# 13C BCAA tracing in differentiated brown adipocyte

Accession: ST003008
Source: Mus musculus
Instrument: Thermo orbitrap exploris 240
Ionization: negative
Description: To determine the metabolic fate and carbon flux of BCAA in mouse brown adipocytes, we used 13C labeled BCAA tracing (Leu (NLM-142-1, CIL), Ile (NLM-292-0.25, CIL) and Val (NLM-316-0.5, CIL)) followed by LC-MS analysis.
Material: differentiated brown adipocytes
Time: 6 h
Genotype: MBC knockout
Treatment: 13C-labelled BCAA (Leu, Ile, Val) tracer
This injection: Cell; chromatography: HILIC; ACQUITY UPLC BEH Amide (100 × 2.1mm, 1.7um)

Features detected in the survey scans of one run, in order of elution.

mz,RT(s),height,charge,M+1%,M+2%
167.8365,191,1.2e5,-,-,-
113.9914,191,7.4e4,-,-,-
97.0659,192,3.2e5,-,-,-
204.9245,192,1.3e5,-,-,-
223.0588,192,9.3e4,-,-,-
109.0408,192,9.1e4,-,-,-
198.9077,193,8.6e4,-,-,-
159.1027,193,6.8e4,-,-,-
116.9725,194,3.9e5,-,-,-
498.2897,194,2.7e5,1,23,-
344.1194,194,1.8e5,-,-,-
128.0102,194,1.5e5,-,-,-
135.9210,194,1.3e5,-,-,-
118.9696,194,1.3e5,-,-,-
177.9056,194,1.2e5,-,-,-
179.9027,194,1.1e5,-,-,-
157.0273,194,1.1e5,-,-,-
370.1075,195,4.3e5,1,16,-
121.9441,195,4.3e5,-,-,-
304.1127,195,3.8e5,1,16,-
223.0824,195,3.7e5,1,9,-
171.8887,195,1.9e5,-,-,-
192.9586,195,1.7e5,-,-,-
223.0289,195,1.4e5,-,-,-
182.9500,195,1.2e5,-,-,-
173.8857,195,1.2e5,-,-,-
247.0217,195,9.2e4,-,-,-
365.0705,195,9.1e4,-,-,-
367.1078,195,8.8e4,-,-,-
190.0258,195,7.4e4,-,-,-
176.9811,195,6.5e4,-,-,-
317.1011,195,6.1e5,1,12,28
323.1074,195,5.5e5,-,-,-
128.9992,195,3.6e5,-,-,-
226.0125,195,3.2e5,-,-,-
152.8837,195,3.0e5,-,-,-
150.8867,195,3.0e5,-,-,-
169.8338,195,2.8e5,-,-,-
130.9963,195,2.3e5,-,-,-
359.0835,195,2.3e5,-,-,-
173.0041,195,2.1e5,-,-,-
237.1012,195,2.1e5,-,-,-
481.2574,195,2.1e5,-,-,-
260.0348,195,1.9e5,1,13,-
228.0282,195,1.8e5,-,-,-
199.0017,195,1.5e5,-,-,-
225.0260,195,1.4e5,-,-,-
171.8319,195,1.2e5,-,-,-
301.0698,195,1.2e5,-,-,-
329.1528,195,1.2e5,-,-,-
210.8423,195,1.0e5,-,-,-
98.9668,195,9.9e4,-,-,-
208.8454,195,9.8e4,-,-,-
256.9943,195,9.7e4,-,-,-
228.0096,195,9.6e4,-,-,-
154.8808,195,9.1e4,-,-,-
268.8011,195,8.7e4,-,-,-
231.0278,195,8.1e4,-,-,-
269.9895,195,7.8e4,-,-,-
166.8605,195,7.8e4,-,-,-
168.9141,195,7.7e4,-,-,-
233.9183,195,7.7e4,-,-,-
340.0888,195,7.5e4,-,-,-
239.0983,195,7.3e4,-,-,-
168.8576,195,7.1e4,-,-,-
350.0811,195,7.0e4,-,-,-
211.0018,195,6.4e4,-,-,-
254.9971,195,6.4e4,-,-,-
182.9301,196,6.9e5,1,12,45
108.9020,196,5.7e5,-,-,-
130.9573,196,4.2e5,-,-,-
96.9221,196,4.2e5,-,-,-
332.0593,196,2.3e5,-,-,-
132.9544,196,1.6e5,-,-,-
311.1018,196,1.0e5,-,-,-
162.8425,196,9.0e4,-,-,-
175.0013,196,7.8e4,-,-,-
204.8254,196,7.5e4,-,-,-
334.0563,196,7.1e4,-,-,-
127.0151,196,6.8e4,-,-,-
112.8961,196,6.4e4,-,-,-
263.9500,196,6.2e4,-,-,-
146.8668,197,3.7e5,-,-,-
110.8991,197,3.5e5,-,-,-
144.8697,197,3.2e5,-,-,-
96.9698,197,2.9e5,-,-,-
163.8403,197,2.1e5,-,-,-
165.8373,197,2.0e5,-,-,-
229.0121,197,1.4e5,-,-,-
211.1088,197,1.2e5,-,-,-
128.8922,197,9.3e4,-,-,-
197.0386,197,8.6e4,-,-,-
482.2165,197,8.5e4,-,-,-
220.9711,197,6.9e4,-,-,-
305.0968,198,8.9e5,1,17,-
509.2887,198,4.9e5,1,29,-
116.0040,198,4.5e5,-,-,-
167.8367,198,3.5e5,-,-,-
129.0139,198,3.1e5,-,-,-
118.0010,198,3.1e5,-,-,-
341.0728,198,2.7e5,1,21,47
155.9112,198,2.7e5,-,-,-
217.1290,198,1.3e5,-,-,-
161.0356,198,1.1e5,-,-,-
226.0047,198,9.1e4,-,-,-
170.8333,198,6.4e4,-,-,-
300.1869,198,6.3e4,-,-,-
127.0168,199,8.8e5,-,-,-
148.8639,199,1.4e5,-,-,-
287.0906,199,1.2e5,-,-,-
130.8893,199,1.0e5,-,-,-
164.8397,199,8.5e4,-,-,-
212.0335,199,7.5e4,-,-,-
157.9082,200,2.1e5,-,-,-
169.0072,200,1.7e5,-,-,-
99.9621,200,7.2e4,-,-,-
97.9650,200,2.0e5,-,-,-
483.2730,200,1.9e5,-,-,-
224.0075,200,1.9e5,-,-,-
171.0042,200,1.9e5,-,-,-
280.0366,200,1.3e5,-,-,-
198.9347,200,7.3e4,-,-,-
481.2573,201,3.3e5,-,-,-
222.0105,201,1.5e5,-,-,-
200.9318,201,7.9e4,-,-,-
370.1075,202,4.0e5,-,-,-
229.1346,202,1.6e5,-,-,-
210.9317,202,1.1e5,-,-,-
344.4966,202,8.0e4,-,-,-
491.4881,202,7.3e4,-,-,-
296.1270,202,6.3e4,-,-,-
215.0328,203,8.8e5,1,7,34
225.0981,203,5.7e5,1,10,-
202.0733,203,3.1e5,-,-,-
208.9346,203,2.9e5,-,-,-
333.0916,203,2.5e5,-,-,-
696.6644,203,1.5e5,-,-,-
199.9704,203,1.3e5,-,-,-
286.9122,203,1.1e5,-,-,-
358.1270,203,9.8e4,-,-,-
847.3512,203,7.9e4,-,-,-
834.6787,203,7.2e4,-,-,-
159.0411,203,7.2e4,-,-,-
480.6566,203,6.4e4,-,-,-
202.0736,204,2.2e5,-,-,-
697.3302,204,9.5e4,-,-,-
846.0184,204,8.4e4,-,-,-
692.6703,204,8.3e4,-,-,-
407.9889,204,7.7e4,-,-,-
383.4841,204,6.9e4,-,-,-
658.6665,204,6.7e4,-,-,-
358.9796,204,6.3e4,-,-,-
193.9791,204,8.9e5,-,-,-
197.9733,204,5.7e5,-,-,-
694.0018,204,1.7e5,-,-,-
303.9799,204,1.5e5,-,-,-
695.9989,204,1.4e5,-,-,-
91.9667,204,1.0e5,-,-,-
299.9857,204,8.6e4,-,-,-
460.9924,204,8.3e4,-,-,-
110.9169,204,7.5e4,-,-,-
489.4912,204,7.2e4,-,-,-
428.3192,204,6.7e4,-,-,-
87.9726,205,9.3e5,-,-,-
89.9697,205,6.0e5,-,-,-
123.9493,205,3.3e5,-,-,-
125.9464,205,3.3e5,-,-,-
329.4831,205,2.5e5,-,-,-
108.9198,205,2.2e5,-,-,-
248.9794,205,2.1e5,-,-,-
301.9828,205,2.0e5,-,-,-
462.9894,205,1.5e5,-,-,-
269.0508,205,1.5e5,-,-,-
356.9824,205,1.5e5,-,-,-
250.9765,205,1.4e5,-,-,-
500.3221,205,1.4e5,-,-,-
331.4801,205,1.2e5,-,-,-
693.3361,205,1.2e5,-,-,-
327.4860,205,1.2e5,-,-,-
251.0402,205,1.2e5,-,-,-
246.9824,205,1.1e5,-,-,-
515.9928,205,1.0e5,-,-,-
357.9810,205,9.4e4,-,-,-
265.1102,205,6.9e4,-,-,-
382.4857,205,6.3e4,-,-,-
144.9700,206,5.2e5,-,-,-
330.4816,206,2.5e5,-,-,-
106.9228,206,2.2e5,-,-,-
840.0041,206,1.5e5,-,-,-
354.9854,206,1.5e5,-,-,-
409.9858,206,1.2e5,-,-,-
839.0057,206,1.2e5,3,102,-
202.0933,206,1.2e5,-,-,-
127.9435,206,1.1e5,-,-,-
692.0047,206,6.7e4,-,-,-
411.9830,206,6.5e4,-,-,-
305.9769,206,6.4e4,-,-,-
200.0980,207,3.9e5,-,-,-
202.0831,207,3.8e5,1,19,-
74.9402,207,2.7e5,-,-,-
328.4845,207,2.3e5,-,-,-
837.0085,207,1.7e5,-,-,-
499.6563,207,1.7e5,-,-,-
497.6594,207,1.5e5,-,-,-
355.9839,207,1.4e5,-,-,-
281.0547,207,1.0e5,-,-,-
463.9877,207,7.7e4,-,-,-
517.9898,207,7.2e4,-,-,-
202.0857,208,1.9e5,-,-,-
198.0176,208,1.2e5,-,-,-
836.0099,209,1.9e5,-,-,-
835.0117,209,6.8e4,3,135,-
464.9864,209,9.8e4,-,-,-
500.9877,209,9.1e4,-,-,-
273.0749,209,7.5e4,-,-,-
157.0273,210,8.8e5,1,5,35
225.0245,210,3.2e5,-,-,-
498.3249,210,1.9e5,-,-,-
837.3412,210,1.7e5,-,-,-
224.0280,210,8.3e4,-,-,-
427.6534,210,8.2e4,-,-,-
676.9998,210,6.7e4,-,-,-
288.0858,211,8.4e5,1,10,-
236.0929,211,2.3e5,-,-,-
181.0718,211,2.3e5,-,-,-
783.0064,211,1.0e5,-,-,-
121.0507,211,1.0e5,-,-,-
802.0056,211,8.0e4,-,-,-
221.0840,211,6.8e4,-,-,-
836.6756,212,1.6e5,-,-,-
426.9880,212,7.2e4,-,-,-
640.9980,212,6.6e4,-,-,-
838.6726,213,1.7e5,-,-,-
836.5091,213,9.8e4,-,-,-
801.3399,213,7.7e4,-,-,-
782.3404,213,6.7e4,-,-,-
98.0247,214,6.6e5,-,-,-
498.9907,214,1.9e5,1,13,-
694.6675,214,1.9e5,-,-,-
695.3333,214,1.6e5,-,-,-
229.1346,214,1.5e5,-,-,-
785.0032,214,1.2e5,1,30,35
783.6719,214,1.1e5,-,-,-
496.9935,214,9.8e4,-,-,-
213.9753,214,7.9e4,-,-,-
802.6711,214,7.9e4,-,-,-
659.3317,214,7.5e4,-,-,-
659.9971,214,6.8e4,-,-,-
838.0069,214,2.8e5,-,-,-
290.0828,214,2.7e5,1,11,-
202.0732,214,2.6e5,-,-,-
134.8649,214,1.6e5,-,-,-
837.5078,214,1.3e5,1,77,61
170.9855,214,1.3e5,-,-,-
136.8633,214,8.5e4,-,-,-
176.0387,215,6.4e5,-,-,-
132.8679,215,3.2e5,-,-,-
179.0487,215,1.2e5,-,-,-
192.9456,215,8.8e4,-,-,-
177.9985,215,8.8e4,-,-,-
785.6694,215,6.6e4,-,-,-
188.9516,216,7.8e5,1,9,71
135.0759,216,6.4e5,-,-,-
128.0354,216,2.9e5,-,-,-
75.0088,216,2.9e5,-,-,-
120.0569,216,2.4e5,-,-,-
198.9545,216,2.0e5,-,-,-
116.0354,216,1.8e5,-,-,-
330.9191,216,1.7e5,-,-,-
112.9993,216,1.6e5,-,-,-
252.9417,216,1.5e5,-,-,-
174.9642,216,1.3e5,-,-,-
88.0040,216,1.0e5,-,-,-
165.0193,216,9.2e4,-,-,-
134.8662,216,8.6e4,-,-,-
102.0197,216,6.6e4,-,-,-
144.9618,216,6.5e4,-,-,-
281.2488,216,6.1e4,-,-,-
166.0179,217,7.0e5,-,-,-
100.0314,217,5.6e5,-,-,-
162.9824,217,5.4e5,-,-,-
118.9926,217,1.6e5,-,-,-
205.0289,217,1.5e5,-,-,-
212.9792,217,9.5e4,-,-,-
182.9301,218,6.7e5,-,-,-
208.1286,218,6.2e5,-,-,-
134.8947,218,5.8e5,-,-,-
156.9123,218,3.9e5,-,-,-
155.9112,218,3.5e5,-,-,-
170.0239,218,3.5e5,-,-,-
184.9273,218,3.1e5,-,-,-
157.9082,218,2.8e5,-,-,-
303.0855,218,2.6e5,-,-,-
267.0909,218,2.4e5,-,-,-
136.8917,218,1.9e5,-,-,-
96.9221,218,1.7e5,-,-,-
110.8991,218,1.6e5,-,-,-
168.9894,218,1.5e5,-,-,-
202.1081,218,1.4e5,-,-,-
128.9992,218,1.2e5,-,-,-
172.0210,218,1.1e5,-,-,-
137.0357,218,1.0e5,-,-,-
308.0910,218,8.9e4,-,-,-
305.0825,218,8.4e4,-,-,-
171.8318,218,8.4e4,-,-,-
160.9355,218,8.3e4,-,-,-
158.9092,218,8.1e4,-,-,-
558.3343,218,7.5e4,-,-,-
287.0906,218,6.1e4,-,-,-
190.0371,218,9.0e5,1,8,-
255.2331,218,4.6e5,1,16,-
323.0403,218,2.7e5,1,13,33
223.0824,218,2.5e5,-,-,-
365.0148,218,2.5e5,-,-,-
283.2644,218,2.4e5,1,22,-
358.1271,218,2.1e5,-,-,-
290.0632,218,2.1e5,-,-,-
287.0635,218,1.7e5,-,-,-
171.8886,218,1.4e5,-,-,-
462.2991,218,1.3e5,-,-,-
158.9105,218,1.2e5,-,-,-
84.0091,218,1.2e5,-,-,-
152.8837,218,1.1e5,-,-,-
251.0805,218,1.1e5,-,-,-
367.0116,218,9.7e4,-,-,-
171.8318,218,9.4e4,-,-,-
131.0350,218,9.2e4,-,-,-
173.8857,218,8.3e4,-,-,-
223.0289,218,8.2e4,-,-,-
329.0852,218,8.0e4,-,-,-
360.1241,218,7.2e4,-,-,-
223.0217,218,7.0e4,-,-,-
192.0303,218,7.0e4,-,-,-
119.9471,219,7.1e5,-,-,-
129.0558,219,5.4e5,1,7,-
117.0194,219,2.6e5,-,-,-
121.9441,219,2.6e5,-,-,-
253.0328,219,2.0e5,-,-,-
350.0586,219,1.8e5,-,-,-
137.9867,219,1.4e5,-,-,-
258.0555,219,1.4e5,-,-,-
109.0408,219,1.4e5,-,-,-
330.1045,219,1.2e5,-,-,-
122.0691,219,7.9e4,-,-,-
334.2239,219,6.5e4,-,-,-
436.2833,220,6.7e5,1,23,-
111.0201,220,6.2e5,1,4,10
159.0299,220,2.9e5,-,-,-
129.0194,220,1.7e5,-,-,-
198.9077,220,8.9e4,-,-,-
203.0867,220,7.0e4,-,-,-
121.0692,221,7.6e5,1,16,8
240.0362,221,6.6e5,1,8,-
204.0756,221,2.7e5,-,-,-
177.0405,221,2.6e5,-,-,-
118.0591,221,2.0e5,-,-,-
582.3783,221,1.7e5,1,38,-
101.0348,221,8.1e4,-,-,-
180.0310,221,8.0e4,-,-,-
204.9245,221,7.8e4,-,-,-
585.3527,221,7.2e4,-,-,-
521.2613,221,7.2e4,-,-,-
245.1524,221,6.7e4,-,-,-
158.0492,221,6.4e4,-,-,-
202.0738,222,2.3e5,-,-,-
237.0617,222,2.0e5,-,-,-
385.1462,222,1.9e5,1,17,-
392.0338,222,1.7e5,1,14,-
225.9267,222,1.4e5,-,-,-
382.1717,222,1.2e5,-,-,-
160.0439,222,1.0e5,-,-,-
300.1204,222,8.6e4,-,-,-
580.3626,223,1.1e5,-,-,-
179.0381,223,1.0e5,-,-,-
231.9435,223,7.9e4,-,-,-
162.9399,223,7.7e4,-,-,-
155.0018,223,6.4e5,-,-,-
356.1031,223,9.3e4,-,-,-
275.1251,223,8.3e4,-,-,-
106.0411,224,1.7e5,-,-,-
255.0624,225,2.2e5,-,-,-
228.0433,225,2.1e5,1,15,32
277.0444,225,2.0e5,-,-,-
250.0254,225,1.9e5,-,-,-
557.3213,225,1.7e5,1,25,-
74.0247,225,1.7e5,-,-,-
530.3022,225,1.4e5,-,-,-
220.0650,225,8.8e4,-,-,-
252.0224,225,6.5e4,-,-,-
370.1140,225,6.4e4,-,-,-
181.0507,226,5.8e5,1,16,-
157.0367,226,2.4e5,-,-,-
223.0824,227,1.9e5,-,-,-
103.0401,228,2.5e5,-,-,-
163.0513,228,1.3e5,-,-,-
179.0381,228,9.8e4,-,-,-
105.0468,228,6.4e4,-,-,-
538.3519,228,7.9e4,-,-,-
261.1097,228,7.7e4,-,-,-
464.3147,229,1.1e5,-,-,-
